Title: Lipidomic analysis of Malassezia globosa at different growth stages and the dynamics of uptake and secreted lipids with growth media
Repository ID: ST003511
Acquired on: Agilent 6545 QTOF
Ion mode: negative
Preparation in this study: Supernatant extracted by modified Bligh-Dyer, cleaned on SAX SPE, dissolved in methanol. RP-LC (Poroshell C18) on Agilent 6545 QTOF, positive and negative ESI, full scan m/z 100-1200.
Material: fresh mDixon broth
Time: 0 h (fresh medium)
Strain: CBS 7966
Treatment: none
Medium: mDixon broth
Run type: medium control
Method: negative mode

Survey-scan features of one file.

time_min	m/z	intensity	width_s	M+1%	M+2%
22.71	204.000	3.0e3	11	-	-
22.71	1781.181	2.0e3	9	-	-
22.71	371.067	2.0e3	5	-	-
22.71	1504.158	1.7e3	6	-	-
22.71	1219.135	1.5e3	9	81	-
22.71	713.623	1.4e3	5	-	-
22.71	160.008	1.2e3	3	-	-
22.72	145.049	2.6e3	8	-	-
22.72	1904.114	1.9e3	8	89	-
22.72	1787.177	1.8e3	8	-	-
22.72	528.453	1.4e3	5	-	-
22.72	1726.211	2.4e3	8	60	27
22.72	1721.213	2.0e3	8	-	-
22.72	1499.159	2.0e3	7	-	-
22.73	458.318	3.0e3	3	-	-
22.73	566.383	2.3e3	6	56	-
22.73	509.318	2.0e3	5	45	-
22.73	144.052	1.5e3	6	-	-
22.73	743.141	1.3e3	10	-	-
22.73	114.005	1.1e3	13	-	-
22.73	1786.178	2.8e3	9	-	-
22.73	105.017	2.3e3	8	-	-
22.73	274.060	1.3e3	9	-	-
22.73	412.312	1.3e3	7	-	-
22.74	186.007	2.1e3	12	-	-
22.74	500.365	1.7e3	8	-	-
22.74	201.056	1.1e3	11	-	-
22.75	460.317	3.2e3	10	-	-
22.75	1722.214	3.1e3	8	-	-
22.75	418.326	1.6e3	10	-	-
22.75	429.304	1.5e3	8	44	-
22.75	1218.137	1.4e3	9	-	-
22.75	996.883	1.3e3	7	-	-
22.75	414.312	1.1e3	10	-	-
22.76	416.325	2.0e3	9	-	-
22.76	399.312	1.5e3	9	-	-
22.76	132.867	1.3e3	16	-	-
22.76	233.009	2.3e3	15	-	-
22.76	261.004	1.3e3	11	-	-
22.77	272.984	1.2e3	9	-	-
22.77	112.007	1.4e3	2	-	-
22.77	995.878	1.2e3	7	-	-
22.78	573.310	1.1e3	13	-	-
22.78	156.014	1.0e3	11	-	-
22.78	202.019	1.4e3	2	-	-
22.80	769.621	1.3e3	6	-	-
22.80	475.313	1.2e3	8	-	-
22.81	129.021	1.3e3	3	-	-
22.81	248.961	1.1e3	3	-	-
22.82	415.321	2.3e3	3	-	-
22.82	339.328	1.1e3	11	-	-
22.83	118.900	1.1e3	5	-	-
22.86	203.016	1.1e3	19	-	-
22.86	128.999	1.4e3	22	-	-
22.88	102.005	1.2e3	3	-	-
22.91	490.315	1.2e3	15	-	-
22.93	448.316	1.1e3	3	-	-
22.94	371.067	1.3e3	5	-	-
22.94	1676.394	3.2e3	4	116	110
22.94	1675.393	1.9e3	5	-	-
22.94	1789.388	1.5e3	5	131	-
22.94	472.386	1.0e3	19	-	-
22.94	532.318	1.0e3	24	-	-
22.97	175.873	1.0e3	6	-	-
22.97	257.937	1.1e3	27	-	-
22.98	203.015	1.1e3	7	-	-
23.00	415.321	1.5e3	5	-	-
23.00	129.021	1.2e3	6	-	-
23.00	146.012	1.0e3	18	-	-
23.01	163.004	1.3e3	4	-	-
23.01	517.321	1.3e3	34	-	-
23.01	118.997	1.2e3	2	-	-
23.03	312.173	1.1e3	4	-	-
23.05	313.079	1.6e3	7	-	-
23.06	218.929	1.7e3	2	-	-
23.06	239.060	2.9e3	6	-	-
23.06	165.041	2.1e3	6	-	-
23.07	513.328	1.0e3	18	-	-
23.07	462.313	1.2e3	8	-	-
23.08	284.268	1.1e3	8	-	-
23.10	543.317	1.3e3	11	-	-
23.11	415.315	1.5e3	4	-	-
23.13	558.316	1.1e3	10	-	-
23.13	340.205	1.0e3	16	-	-
23.14	747.620	1.1e3	2	-	-
23.16	429.304	1.5e3	6	-	-
23.16	490.324	1.0e3	3	-	-
23.16	514.326	2.7e3	23	-	-
23.16	1893.453	1.4e3	4	130	-
23.16	116.025	1.3e3	2	-	-
23.16	756.628	1.0e3	15	-	-
23.17	415.318	2.0e3	8	-	-
23.17	516.324	1.8e3	17	-	-
23.18	559.316	1.2e3	12	-	-
23.18	982.989	1.1e3	4	-	-
23.19	143.901	1.9e3	28	-	-
23.20	531.318	1.8e3	29	38	-
23.22	203.015	1.4e3	3	-	-
23.24	415.309	2.4e3	7	-	-
23.24	1279.102	2.1e3	10	-	-
23.24	414.311	1.1e3	11	-	-
23.24	659.401	2.5e3	7	-	-
23.25	502.364	1.2e3	9	48	-
23.25	161.005	1.2e3	8	-	-
23.26	233.009	2.8e3	7	-	-
23.26	186.007	2.3e3	9	-	-
23.26	500.366	2.0e3	7	-	-
23.26	1842.148	1.9e3	8	110	-
23.26	191.015	1.6e3	4	-	-
23.26	190.020	1.2e3	2	-	-
23.26	200.060	1.0e3	9	-	-
23.26	430.272	2.4e3	6	-	-
23.26	115.002	2.3e3	9	-	-
23.26	413.310	2.3e3	9	-	-
23.26	1278.103	1.9e3	7	-	-
23.26	509.318	1.9e3	8	-	-
23.26	264.056	1.4e3	4	-	-
23.26	1787.175	1.4e3	10	-	-
23.27	191.000	3.2e3	4	-	-
23.27	1500.158	2.0e3	7	-	-
23.27	527.449	1.8e3	9	-	-
23.27	1280.101	1.7e3	10	-	-
23.27	1220.135	1.2e3	7	70	43
23.27	454.292	1.1e3	8	-	-
23.27	216.054	1.1e3	5	-	-
23.27	1563.124	1.1e3	7	71	60
23.27	428.272	2.3e3	7	-	-
23.27	1722.214	2.0e3	10	128	-
23.27	1845.145	1.9e3	9	-	-
23.27	275.057	1.8e3	6	-	-
23.27	203.000	1.6e3	7	-	-
23.27	132.868	1.5e3	10	-	-
23.27	165.001	1.3e3	7	-	-
23.27	247.061	1.3e3	8	-	-
23.27	201.056	1.1e3	10	-	-
23.27	1675.392	1.0e3	7	160	-
23.28	187.003	2.7e3	9	-	-
23.28	529.464	2.3e3	5	-	-
23.28	260.007	1.9e3	5	-	-
23.28	1277.103	1.8e3	9	-	-
23.28	713.622	1.8e3	6	41	-
23.28	371.067	1.5e3	6	-	-
23.28	1726.211	1.5e3	10	-	-
23.28	134.865	1.5e3	6	-	-
23.28	217.054	1.4e3	5	-	-
23.28	304.052	1.4e3	9	-	-
23.28	289.059	1.3e3	7	-	-
23.28	1785.179	2.6e3	9	75	-
23.28	297.048	2.4e3	7	-	-
23.28	305.049	1.6e3	5	-	-
23.28	104.021	1.6e3	5	-	-
23.28	261.005	1.4e3	10	-	-
23.28	277.055	1.2e3	4	-	-
23.28	202.002	1.2e3	2	-	-
23.28	1352.126	1.2e3	2	-	-
23.28	117.000	1.1e3	3	-	-
23.28	190.004	1.1e3	5	-	-
23.28	318.104	1.1e3	5	-	-
23.28	146.012	1.0e3	9	-	-
23.29	501.362	3.2e3	8	-	-
23.29	105.017	2.8e3	10	-	-
23.29	313.079	2.5e3	6	-	-
23.29	1501.157	2.4e3	7	66	64
23.29	1844.147	2.4e3	8	-	-
23.29	274.060	1.5e3	7	-	-
23.29	1218.136	1.4e3	9	-	-
23.29	313.218	1.3e3	7	-	-
23.29	157.013	1.2e3	9	-	-
23.29	1721.213	1.2e3	9	-	-
23.29	1603.374	1.1e3	6	-	-
23.29	543.444	1.1e3	6	-	-
23.29	1841.148	1.0e3	8	-	-
23.29	1846.145	1.8e3	8	57	40
23.29	607.461	1.3e3	6	48	-
23.29	1499.160	1.2e3	9	-	-
23.29	1562.124	1.2e3	6	-	-
23.29	220.053	1.0e3	8	-	-
23.30	416.324	2.2e3	9	-	-
23.30	232.013	2.1e3	3	-	-
23.30	265.052	1.7e3	4	-	-
23.30	399.293	1.5e3	4	-	-
23.30	144.052	1.5e3	8	-	-
23.30	173.060	1.2e3	5	-	-
23.30	272.984	1.2e3	10	-	-
23.30	510.320	1.1e3	7	54	-
23.31	1781.180	1.5e3	8	162	-
23.31	1281.101	1.2e3	7	-	-
23.31	530.467	1.1e3	6	-	-
23.31	1784.180	2.7e3	10	-	-
23.31	1219.136	1.3e3	12	-	-
23.31	1727.207	1.2e3	10	-	-
23.32	453.290	2.3e3	9	-	-
23.32	452.295	2.2e3	8	-	-
23.32	1725.213	2.1e3	10	-	-
23.32	204.017	2.0e3	6	-	-
23.32	431.301	1.3e3	7	-	-
23.33	128.998	1.5e3	6	-	-
23.33	471.334	1.1e3	8	-	-
23.33	743.141	1.1e3	7	-	-
23.33	205.053	2.1e3	6	-	-
23.33	461.330	2.0e3	10	-	-
23.33	114.005	1.5e3	2	-	-
23.33	203.015	1.2e3	4	-	-
23.33	1217.137	1.1e3	9	-	-
23.33	412.312	1.1e3	10	-	-
23.34	487.364	1.6e3	8	-	-
23.34	203.017	1.1e3	9	-	-
23.35	415.316	1.9e3	2	-	-
23.36	399.313	1.4e3	9	-	-
23.37	415.323	1.4e3	4	-	-
23.37	444.321	1.4e3	6	-	-
23.38	769.621	1.1e3	7	67	-
23.43	1749.411	2.1e3	5	170	-
23.43	1863.406	1.5e3	5	-	-
23.44	1866.407	2.4e3	4	68	52
23.44	1864.407	1.9e3	6	113	-
23.45	165.041	3.3e3	4	-	-
23.45	284.268	1.1e3	3	-	-
23.47	487.367	1.0e3	4	-	-
23.49	558.329	1.2e3	3	-	-
23.50	157.014	1.6e3	15	-	-
23.54	501.308	1.3e3	25	-	-
23.59	116.928	1.9e3	6	-	-
23.59	532.319	1.4e3	8	-	-
23.59	415.321	1.3e3	3	-	-
23.59	1967.474	1.1e3	4	133	-
23.59	415.307	1.9e3	3	-	-
23.60	118.900	1.1e3	2	-	-
23.60	265.149	1.0e3	6	-	-
23.62	102.005	1.0e3	2	-	-
23.62	103.001	2.9e3	4	-	-
23.63	531.318	1.9e3	23	-	-
23.64	982.990	1.2e3	6	-	-
23.65	543.317	1.4e3	11	-	-
23.65	297.049	1.0e3	3	-	-
23.65	118.996	1.3e3	5	-	-
23.65	248.961	1.1e3	17	-	-
23.67	175.873	1.1e3	15	-	-
23.68	517.321	1.3e3	26	-	-
23.68	542.320	1.0e3	7	-	-
23.69	163.003	1.2e3	7	-	-
23.69	572.313	1.2e3	5	-	-
23.69	573.309	1.1e3	4	-	-
23.70	461.330	1.0e3	4	-	-
23.72	487.354	1.9e3	3	-	-
23.72	514.326	2.8e3	12	-	-
23.72	530.320	1.6e3	3	-	-
23.73	415.313	1.9e3	14	-	-
23.74	559.313	1.2e3	8	-	-
23.75	340.205	1.1e3	3	-	-
23.77	458.314	3.0e3	2	-	-
23.78	1278.103	1.6e3	13	-	-
23.78	297.245	1.1e3	4	-	-
23.78	260.008	1.0e3	7	-	-
23.78	104.997	2.4e3	1	-	-
23.78	1784.180	1.8e3	8	-	-
23.78	201.056	1.7e3	8	-	-
23.78	1280.101	1.4e3	13	74	-
23.78	203.016	1.1e3	10	-	-
23.79	233.009	2.5e3	10	-	-
23.79	1175.779	2.3e3	6	-	-
23.79	144.052	2.1e3	6	-	-
23.79	289.058	1.5e3	6	-	-
23.79	1677.392	1.1e3	6	-	-
23.79	265.052	2.1e3	5	-	-
23.79	430.272	2.0e3	7	-	-
23.79	1906.111	1.4e3	6	-	-
23.79	274.060	1.2e3	11	-	-
23.79	1754.410	1.1e3	8	66	-
23.80	566.382	2.6e3	8	50	-
23.80	275.057	2.5e3	5	-	-
23.80	133.010	2.3e3	4	-	-
23.80	264.056	1.8e3	5	-	-
23.80	128.001	1.7e3	4	-	-
23.80	304.052	1.5e3	5	-	-
23.80	713.622	1.4e3	7	-	-
23.80	165.001	1.3e3	3	-	-
23.80	204.018	1.2e3	16	-	-
23.80	1903.111	1.2e3	8	-	-
23.80	277.054	1.1e3	9	-	-
23.80	174.007	1.1e3	14	-	-
23.80	456.303	3.1e3	6	-	-
23.80	314.080	2.3e3	4	-	-
23.80	305.048	2.0e3	5	-	-
23.80	149.009	1.8e3	4	-	-
23.80	232.013	1.8e3	4	-	-
23.80	1785.178	1.7e3	10	-	-
23.80	1279.101	1.6e3	11	-	-
23.80	1845.147	1.6e3	8	79	-
23.80	1750.412	1.4e3	7	108	-
23.80	261.004	1.2e3	8	-	-
23.80	607.460	1.1e3	5	-	-
23.80	383.319	1.1e3	6	-	-
23.80	111.009	1.0e3	3	-	-
23.81	104.021	1.6e3	10	-	-
23.81	313.218	1.5e3	4	-	-
23.81	1277.101	1.4e3	8	-	-
23.81	173.061	1.3e3	7	-	-
23.81	530.467	1.1e3	7	-	-
23.81	236.106	1.1e3	3	-	-
23.82	187.004	2.7e3	11	-	-
23.82	509.318	1.8e3	11	-	-
23.82	1176.783	1.7e3	5	-	-
23.82	318.104	1.5e3	4	-	-
23.82	203.000	1.5e3	4	-	-
23.82	502.365	1.5e3	10	-	-
23.82	764.602	1.3e3	7	-	-
23.82	1904.112	1.2e3	8	94	-
23.82	1781.177	1.2e3	6	149	-
23.82	242.177	1.2e3	8	-	-
23.82	200.059	1.1e3	7	-	-
23.82	1217.135	1.1e3	13	-	-
23.82	431.301	1.1e3	12	-	-
23.82	105.017	3.1e3	6	-	-
23.82	115.002	2.6e3	11	-	-
23.82	205.013	2.3e3	7	-	-
23.82	186.007	2.3e3	6	-	-
23.82	415.317	2.1e3	5	-	-
23.82	217.054	1.6e3	4	-	-
23.82	319.100	1.5e3	5	-	-
23.82	1502.155	1.1e3	10	78	65
23.83	1726.212	1.1e3	10	-	-
23.83	114.005	1.6e3	8	-	-
23.83	156.013	1.6e3	7	-	-
23.83	1786.178	1.2e3	11	68	43
23.83	1749.411	1.0e3	7	-	-
23.83	117.000	1.0e3	4	-	-
23.83	315.078	1.0e3	8	-	-
23.84	190.004	1.8e3	2	-	-
23.84	224.030	1.4e3	9	-	-
23.84	529.465	2.4e3	6	-	-
23.84	428.272	2.0e3	8	-	-
23.84	298.049	1.5e3	5	-	-
23.84	272.984	1.2e3	6	-	-
23.84	235.023	1.0e3	9	-	-
23.85	399.294	1.2e3	7	-	-
23.85	247.061	1.3e3	7	-	-
23.85	1501.157	1.2e3	7	-	-
23.85	517.318	1.1e3	3	-	-
23.86	1722.214	1.3e3	6	-	-
23.87	461.329	1.9e3	18	-	-
23.87	1952.475	1.1e3	4	130	91
23.87	1936.427	1.1e3	4	-	-
23.88	1937.426	2.3e3	4	147	-
23.88	1832.426	1.3e3	4	-	-
23.89	458.315	3.3e3	10	-	-
23.90	415.322	2.4e3	14	-	-
23.92	157.014	1.0e3	16	-	-
23.93	414.329	1.3e3	12	-	-
23.93	339.329	1.1e3	9	-	-
23.96	415.308	2.3e3	7	-	-
23.98	462.315	1.2e3	21	-	-
23.98	475.319	1.0e3	3	-	-
24.00	116.928	1.9e3	4	-	-
24.00	769.622	1.8e3	16	-	-
24.00	326.189	1.4e3	4	-	-
24.01	218.928	1.1e3	8	-	-
24.01	248.960	1.1e3	6	-	-
24.01	516.324	1.7e3	11	-	-
24.03	756.628	1.4e3	19	-	-
24.03	501.307	1.2e3	12	-	-
24.03	532.317	1.1e3	7	-	-
24.06	163.003	1.1e3	4	-	-
24.06	559.313	1.1e3	20	-	-
24.07	143.901	2.0e3	14	-	-
24.08	430.305	1.0e3	25	-	-
24.08	462.320	1.0e3	3	-	-
24.09	531.318	1.7e3	14	-	-
24.09	770.624	1.2e3	3	-	-
24.09	557.368	1.1e3	14	-	-
24.10	471.334	1.1e3	9	-	-
24.11	485.317	2.7e3	10	-	-
24.11	755.625	2.2e3	13	-	-
24.11	265.149	1.1e3	19	-	-
24.11	340.204	1.1e3	13	-	-
24.13	487.363	1.9e3	26	-	-
24.13	475.316	1.1e3	4	-	-
24.13	721.454	1.0e3	25	-	-
24.14	1027.868	1.1e3	30	-	-
24.15	1502.157	1.2e3	34	-	-
24.15	186.007	2.2e3	3	-	-
24.15	415.325	1.9e3	3	-	-
24.15	1278.103	1.3e3	3	-	-
24.15	242.177	1.1e3	8	-	-
24.15	157.011	1.1e3	2	-	-
24.16	190.019	1.6e3	8	-	-
24.16	371.262	1.0e3	3	-	-
24.16	1824.430	1.6e3	12	123	-
24.16	1904.111	1.3e3	10	-	-
24.17	203.016	1.5e3	8	-	-
24.17	1604.375	1.3e3	7	-	-
24.17	1601.376	1.0e3	7	-	-
24.18	305.048	2.9e3	5	-	-
24.18	264.056	2.2e3	2	-	-
24.18	277.054	1.9e3	4	-	-
24.18	428.271	1.8e3	7	-	-
24.18	276.058	1.7e3	4	-	-
24.18	1844.144	1.6e3	10	85	-
24.18	373.064	1.6e3	7	-	-
24.18	1676.393	1.4e3	32	-	-
